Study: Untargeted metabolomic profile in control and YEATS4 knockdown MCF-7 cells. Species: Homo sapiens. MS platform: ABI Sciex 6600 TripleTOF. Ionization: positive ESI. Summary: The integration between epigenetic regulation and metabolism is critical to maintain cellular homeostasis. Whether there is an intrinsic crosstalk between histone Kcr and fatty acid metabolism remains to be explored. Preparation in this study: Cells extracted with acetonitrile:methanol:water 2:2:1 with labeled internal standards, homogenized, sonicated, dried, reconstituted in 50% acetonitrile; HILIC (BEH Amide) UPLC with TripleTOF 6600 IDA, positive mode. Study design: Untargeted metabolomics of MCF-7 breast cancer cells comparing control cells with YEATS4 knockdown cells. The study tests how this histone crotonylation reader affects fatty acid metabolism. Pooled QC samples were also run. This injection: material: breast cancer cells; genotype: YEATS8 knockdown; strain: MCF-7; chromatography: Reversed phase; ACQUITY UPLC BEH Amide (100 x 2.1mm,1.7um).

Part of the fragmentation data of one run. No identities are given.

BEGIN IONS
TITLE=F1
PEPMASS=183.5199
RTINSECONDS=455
125.004 100
86.100 97
98.987 62
71.075 28
45.035 11
60.082 11
104.110 5
80.977 3
166.068 3
56.051 3
END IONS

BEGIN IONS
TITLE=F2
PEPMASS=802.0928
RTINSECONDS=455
125.003 100
86.100 61
98.986 48
626.049 36
71.075 24
184.079 17
802.091 13
546.072 11
80.974 5
60.084 5
166.071 4
104.110 3
END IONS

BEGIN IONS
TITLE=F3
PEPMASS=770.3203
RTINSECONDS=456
184.079 100
363.167 10
770.312 9
449.118 4
END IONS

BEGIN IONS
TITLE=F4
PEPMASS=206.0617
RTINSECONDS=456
86.100 100
71.075 33
146.987 11
104.109 8
56.052 6
83.000 6
52.028 3
60.086 3
69.034 3
70.068 3
78.108 3
85.045 3
98.991 3
102.042 3
111.011 3
132.059 3
146.038 3
150.073 3
END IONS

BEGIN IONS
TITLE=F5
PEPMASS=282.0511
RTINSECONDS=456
162.951 100
86.098 56
104.109 34
184.079 22
71.075 11
70.066 7
85.030 7
118.928 7
136.937 7
146.984 7
55.957 4
72.022 4
74.061 4
78.991 4
81.040 4
84.044 4
102.059 4
120.070 4
END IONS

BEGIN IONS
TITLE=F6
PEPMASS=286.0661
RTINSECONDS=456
209.011 100
86.095 47
184.084 27
184.976 27
194.057 27
268.088 27
60.084 20
104.115 20
71.073 14
84.045 14
158.956 14
162.951 14
166.942 14
176.044 14
182.995 14
191.055 14
227.019 14
242.195 14
END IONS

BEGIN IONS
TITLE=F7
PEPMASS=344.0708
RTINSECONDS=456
215.021 100
344.072 48
152.035 43
170.047 35
98.988 10
104.108 6
124.043 6
174.993 6
197.012 6
198.043 6
284.053 6
327.092 6
44.990 3
70.062 3
80.985 3
85.122 3
86.097 3
89.062 3
END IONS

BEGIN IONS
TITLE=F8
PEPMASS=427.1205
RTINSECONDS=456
244.047 100
350.036 20
368.044 19
86.097 14
409.108 9
104.109 5
72.084 3
184.077 2
END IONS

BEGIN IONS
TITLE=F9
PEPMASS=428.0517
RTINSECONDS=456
136.066 100
348.085 11
244.045 8
245.053 6
351.041 2
97.032 2
END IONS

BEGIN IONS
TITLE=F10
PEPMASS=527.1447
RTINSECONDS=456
206.064 100
146.987 7
END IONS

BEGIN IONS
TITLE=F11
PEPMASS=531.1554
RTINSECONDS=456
184.079 100
206.064 15
END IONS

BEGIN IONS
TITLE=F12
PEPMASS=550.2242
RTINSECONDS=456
367.152 100
184.077 45
104.109 38
421.099 15
177.039 15
243.053 8
475.115 8
231.052 6
245.064 5
275.024 5
287.174 5
306.088 5
142.035 3
211.030 3
235.027 3
248.079 3
288.068 3
308.100 3
END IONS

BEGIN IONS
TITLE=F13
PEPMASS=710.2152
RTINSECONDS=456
389.136 100
367.157 14
206.058 11
184.086 5
104.110 4
END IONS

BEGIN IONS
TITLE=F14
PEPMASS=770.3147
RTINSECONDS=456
184.077 100
389.141 35
449.115 14
70.065 7
206.058 7
363.177 7
770.320 7
54.962 4
70.912 4
162.064 4
210.985 4
212.109 4
263.122 4
299.735 4
330.959 4
444.789 4
505.666 4
525.827 4
END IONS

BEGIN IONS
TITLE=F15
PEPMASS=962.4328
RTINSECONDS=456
962.424 100
528.198 13
184.086 7
435.223 7
734.171 7
944.438 7
161.851 3
216.901 3
217.012 3
234.924 3
240.205 3
304.170 3
337.229 3
363.156 3
366.151 3
367.149 3
371.167 3
380.205 3
END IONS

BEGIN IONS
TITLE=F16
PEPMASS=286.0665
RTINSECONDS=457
209.014 100
86.101 69
194.055 31
104.113 24
184.084 24
184.974 24
146.984 16
158.959 16
166.953 16
176.049 16
227.019 16
268.088 16
41.040 8
57.007 8
58.073 8
78.871 8
84.048 8
94.944 8
END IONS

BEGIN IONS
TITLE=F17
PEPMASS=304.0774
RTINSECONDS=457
184.081 100
86.099 35
125.001 24
146.989 19
206.062 11
60.084 9
194.053 6
212.064 4
176.040 4
84.047 3
166.055 3
END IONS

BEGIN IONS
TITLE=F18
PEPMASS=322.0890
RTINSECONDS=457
212.062 100
194.051 88
84.047 67
130.054 27
166.055 26
102.057 25
156.031 21
85.031 15
240.057 13
222.050 13
176.040 12
184.065 9
138.023 9
56.051 9
174.045 8
180.036 7
129.026 6
152.041 4
END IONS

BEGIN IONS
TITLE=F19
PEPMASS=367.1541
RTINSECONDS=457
184.081 100
104.110 16
86.099 5
END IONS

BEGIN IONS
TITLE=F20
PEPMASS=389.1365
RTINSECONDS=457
184.081 100
104.110 16
206.060 8
86.099 4
146.985 4
125.006 3
152.062 3
END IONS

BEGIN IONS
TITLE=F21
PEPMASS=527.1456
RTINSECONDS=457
206.064 100
146.985 9
END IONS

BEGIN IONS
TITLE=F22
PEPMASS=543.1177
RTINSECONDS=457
222.037 100
206.062 37
104.109 23
184.081 21
369.091 8
162.958 7
439.090 4
72.083 3
86.099 3
125.001 3
146.982 3
242.158 3
310.044 3
347.090 3
367.055 3
396.053 3
451.244 3
455.991 3
END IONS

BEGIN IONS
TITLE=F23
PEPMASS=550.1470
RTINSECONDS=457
367.155 100
104.109 34
184.083 20
421.102 17
177.039 11
231.050 7
243.056 5
475.121 4
245.071 2
306.083 2
346.069 2
END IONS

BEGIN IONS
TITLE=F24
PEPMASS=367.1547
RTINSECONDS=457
184.081 100
104.110 16
86.099 4
END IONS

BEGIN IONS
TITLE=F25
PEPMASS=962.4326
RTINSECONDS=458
184.081 100
962.438 33
104.112 14
86.099 4
125.003 3
END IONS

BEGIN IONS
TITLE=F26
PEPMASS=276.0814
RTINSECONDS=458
136.935 100
84.047 86
102.056 23
85.030 18
130.088 18
216.909 18
70.065 14
118.924 14
138.023 14
217.161 14
41.988 9
56.052 9
69.038 9
85.919 9
95.871 9
98.985 9
104.949 9
111.014 9
END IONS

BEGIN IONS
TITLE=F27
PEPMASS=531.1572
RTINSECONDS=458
184.078 100
END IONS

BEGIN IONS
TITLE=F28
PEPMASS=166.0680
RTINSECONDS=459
86.097 100
103.056 97
71.075 68
120.084 48
83.999 42
58.069 20
93.073 20
112.010 20
56.050 15
83.004 15
91.058 15
121.034 15
59.991 10
70.065 10
80.974 10
101.011 10
106.995 10
45.035 5
END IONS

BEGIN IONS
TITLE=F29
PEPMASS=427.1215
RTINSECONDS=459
244.049 100
368.046 17
350.036 16
86.098 12
409.108 7
427.116 3
104.110 3
72.080 3
198.097 2
END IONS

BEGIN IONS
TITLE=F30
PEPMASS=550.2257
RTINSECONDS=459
367.155 100
104.109 30
184.080 23
244.047 6
421.108 4
177.041 3
231.049 3
END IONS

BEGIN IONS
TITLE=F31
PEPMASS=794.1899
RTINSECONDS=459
367.157 100
184.078 24
389.136 12
104.109 9
70.066 5
204.089 5
208.151 5
276.779 5
437.336 5
568.180 5
585.458 5
687.081 5
777.204 5
300.938 2
304.776 2
309.102 2
317.672 2
318.369 2
END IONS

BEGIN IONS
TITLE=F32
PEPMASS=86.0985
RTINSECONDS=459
56.052 100
71.073 81
70.069 65
42.033 33
43.043 16
58.070 16
58.997 16
65.034 16
79.030 16
40.045 14
40.962 14
43.924 14
47.964 14
48.979 14
50.053 14
50.916 14
53.902 14
54.035 14
END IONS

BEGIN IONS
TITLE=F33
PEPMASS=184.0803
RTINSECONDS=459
125.004 100
86.099 88
98.987 62
71.075 28
45.035 13
60.083 12
104.111 6
166.070 4
184.081 3
80.975 2
56.051 2
END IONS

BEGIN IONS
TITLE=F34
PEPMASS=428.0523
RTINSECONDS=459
86.099 100
125.004 85
136.065 79
98.987 48
71.075 26
348.083 11
60.083 10
245.054 6
244.049 5
184.081 4
104.111 4
56.051 3
80.977 3
166.066 2
351.039 2
369.040 2
END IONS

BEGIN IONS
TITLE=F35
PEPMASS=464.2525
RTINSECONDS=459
136.063 100
261.161 38
184.083 17
348.085 10
126.059 8
129.101 8
147.117 8
206.060 8
245.047 8
343.028 8
186.082 5
192.038 5
204.090 5
232.094 5
243.152 5
244.047 5
342.034 5
350.031 5
END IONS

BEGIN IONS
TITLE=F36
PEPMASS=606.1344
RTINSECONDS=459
606.133 100
477.093 31
152.063 7
506.119 7
184.073 5
333.026 5
128.032 4
278.092 4
285.052 4
296.095 4
320.195 4
377.075 4
444.046 4
475.529 4
549.118 4
588.148 4
169.935 2
186.090 2
END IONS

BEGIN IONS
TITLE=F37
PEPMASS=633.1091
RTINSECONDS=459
184.081 100
606.150 12
104.108 6
206.066 6
286.037 6
358.714 6
389.131 6
488.189 6
572.137 6
574.176 6
603.571 6
164.037 3
168.068 3
171.082 3
178.792 3
186.850 3
195.848 3
274.169 3
END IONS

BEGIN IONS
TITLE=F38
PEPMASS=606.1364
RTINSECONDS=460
606.143 100
477.093 22
506.109 7
377.072 5
184.083 4
333.031 3
588.131 3
296.097 2
420.062 2
531.097 2
70.066 1
104.111 1
204.096 1
285.042 1
362.054 1
549.122 1
589.123 1
604.269 1
END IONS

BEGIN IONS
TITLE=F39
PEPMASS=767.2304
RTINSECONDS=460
184.079 100
END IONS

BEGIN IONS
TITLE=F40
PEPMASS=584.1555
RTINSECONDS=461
455.109 100
509.123 79
305.039 71
584.156 66
380.074 48
211.026 28
231.054 28
235.029 22
277.055 20
434.083 15
355.089 15
279.073 11
177.039 11
204.037 7
170.050 7
352.071 7
362.064 7
227.072 6
END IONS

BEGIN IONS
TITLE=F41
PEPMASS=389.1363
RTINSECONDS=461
206.064 100
146.989 52
104.113 31
152.058 17
225.136 13
86.098 12
122.072 10
128.073 10
130.093 7
255.148 7
268.055 7
273.155 7
84.084 5
129.062 5
170.067 5
175.007 5
184.079 5
250.048 5
END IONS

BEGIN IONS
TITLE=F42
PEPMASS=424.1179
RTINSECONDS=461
259.050 100
192.038 88
214.027 38
349.087 19
260.029 17
277.057 16
295.068 13
156.014 13
232.031 11
241.035 9
174.028 8
231.054 7
130.053 7
84.047 6
162.030 5
186.027 5
213.037 5
190.023 5
END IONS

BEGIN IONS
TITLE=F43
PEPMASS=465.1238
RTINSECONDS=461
192.040 100
259.053 66
214.031 27
104.106 20
241.044 20
346.025 20
407.081 20
84.047 13
86.102 13
156.012 13
162.030 13
174.030 13
184.082 13
260.035 13
277.060 13
295.070 13
302.007 13
316.084 13
END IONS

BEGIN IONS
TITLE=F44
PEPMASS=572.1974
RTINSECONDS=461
184.080 100
389.139 56
206.064 23
305.147 23
104.113 12
198.243 12
200.060 12
360.152 12
102.063 6
132.083 6
153.848 6
161.946 6
189.139 6
193.097 6
217.097 6
228.272 6
246.073 6
271.807 6
END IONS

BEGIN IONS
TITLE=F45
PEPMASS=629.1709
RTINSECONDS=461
206.062 100
184.077 23
104.110 5
146.985 5
231.052 5
389.133 5
70.066 3
86.104 3
247.860 3
263.300 3
308.085 3
380.126 3
433.103 3
451.378 3
507.029 3
531.086 3
595.354 3
END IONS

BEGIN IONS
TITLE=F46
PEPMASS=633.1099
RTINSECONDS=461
184.079 100
206.060 20
286.037 10
633.102 10
262.883 7
308.055 7
332.282 7
396.738 7
612.282 7
244.025 3
245.056 3
245.872 3
248.232 3
254.199 3
256.238 3
267.908 3
327.689 3
349.166 3
END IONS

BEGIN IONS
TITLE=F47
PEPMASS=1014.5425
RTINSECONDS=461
1014.549 100
531.225 5
861.365 5
1008.837 5
184.082 4
418.160 4
503.239 4
936.464 4
936.950 4
235.896 2
237.908 2
294.899 2
367.157 2
438.695 2
466.264 2
646.253 2
707.989 2
762.360 2
END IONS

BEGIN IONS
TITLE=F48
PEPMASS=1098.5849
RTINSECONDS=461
1098.591 100
1014.281 27
1014.554 25
1014.805 16
367.152 9
1015.037 9
1095.608 6
105.081 4
153.958 4
191.086 4
302.139 4
316.801 4
341.901 4
533.486 4
733.284 4
868.561 4
920.257 4
1009.788 4
END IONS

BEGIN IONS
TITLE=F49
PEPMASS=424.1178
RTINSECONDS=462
259.053 100
192.042 76
214.025 40
260.033 19
277.062 16
156.019 15
349.080 15
241.035 13
295.075 11
174.028 10
232.036 9
162.029 8
84.047 7
130.054 7
114.003 5
190.022 4
175.012 3
231.056 3
END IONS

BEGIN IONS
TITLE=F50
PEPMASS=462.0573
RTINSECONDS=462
259.051 100
192.042 77
214.029 45
241.038 38
260.036 33
156.019 29
341.039 27
349.085 25
184.075 20
174.036 14
232.036 14
277.062 14
295.065 14
346.043 14
312.059 10
73.051 7
84.043 7
162.029 7
END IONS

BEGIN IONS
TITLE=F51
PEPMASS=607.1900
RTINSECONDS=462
184.081 100
125.006 2
346.051 2
END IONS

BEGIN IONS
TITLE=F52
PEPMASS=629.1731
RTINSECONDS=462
206.064 100
184.079 68
146.987 5
72.084 4
493.151 4
611.135 4
END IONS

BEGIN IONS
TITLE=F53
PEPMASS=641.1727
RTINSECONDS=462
566.146 100
641.180 90
512.134 76
206.058 34
409.100 34
437.101 34
184.083 27
336.105 27
231.058 20
355.092 20
362.064 20
543.121 20
629.183 20
130.056 14
146.989 14
211.024 14
227.079 14
235.027 14
END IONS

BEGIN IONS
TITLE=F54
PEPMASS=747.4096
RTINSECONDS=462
747.414 100
184.083 27
612.331 20
44.942 14
52.033 14
70.065 14
120.082 14
136.081 14
146.068 14
200.114 14
346.736 14
353.000 14
367.152 14
424.116 14
467.199 14
647.851 14
648.363 14
649.083 14
END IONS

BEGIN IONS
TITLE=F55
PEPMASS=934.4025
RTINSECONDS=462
184.079 100
367.150 100
42.966 67
205.856 67
226.122 67
272.134 67
404.666 67
624.377 67
697.521 67
698.969 67
731.926 67
732.257 67
746.883 67
747.425 67
836.207 67
224.216 33
318.946 33
319.939 33
END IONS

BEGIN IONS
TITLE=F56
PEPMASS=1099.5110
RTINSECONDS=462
1099.515 100
934.402 9
79.072 6
297.106 6
367.155 6
579.698 6
682.331 6
734.575 6
746.246 6
934.239 6
934.754 6
980.133 6
1005.916 6
1008.556 6
209.213 3
211.763 3
220.743 3
326.376 3
END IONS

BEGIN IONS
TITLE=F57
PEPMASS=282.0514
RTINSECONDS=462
162.951 100
104.115 44
184.084 24
86.104 16
118.924 12
178.948 12
180.965 12
226.158 8
48.018 4
61.016 4
71.081 4
74.064 4
85.035 4
102.057 4
117.941 4
125.003 4
138.967 4
150.096 4
END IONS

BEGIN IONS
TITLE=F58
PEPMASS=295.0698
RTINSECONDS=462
162.953 100
86.099 40
104.110 40
203.806 40
242.935 40
46.982 20
60.087 20
61.001 20
76.028 20
79.968 20
80.099 20
104.902 20
105.109 20
114.004 20
118.919 20
128.028 20
140.024 20
144.066 20
END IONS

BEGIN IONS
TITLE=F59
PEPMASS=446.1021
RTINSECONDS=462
446.103 100
317.049 79
221.062 27
279.075 19
278.092 18
296.095 17
401.075 15
184.081 12
251.074 12
260.022 12
167.049 9
172.995 9
389.081 9
428.096 9
98.988 6
104.110 6
217.069 6
330.065 6
END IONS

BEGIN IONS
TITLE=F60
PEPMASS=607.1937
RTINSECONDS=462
184.079 100
86.100 2
317.052 2
446.106 2
END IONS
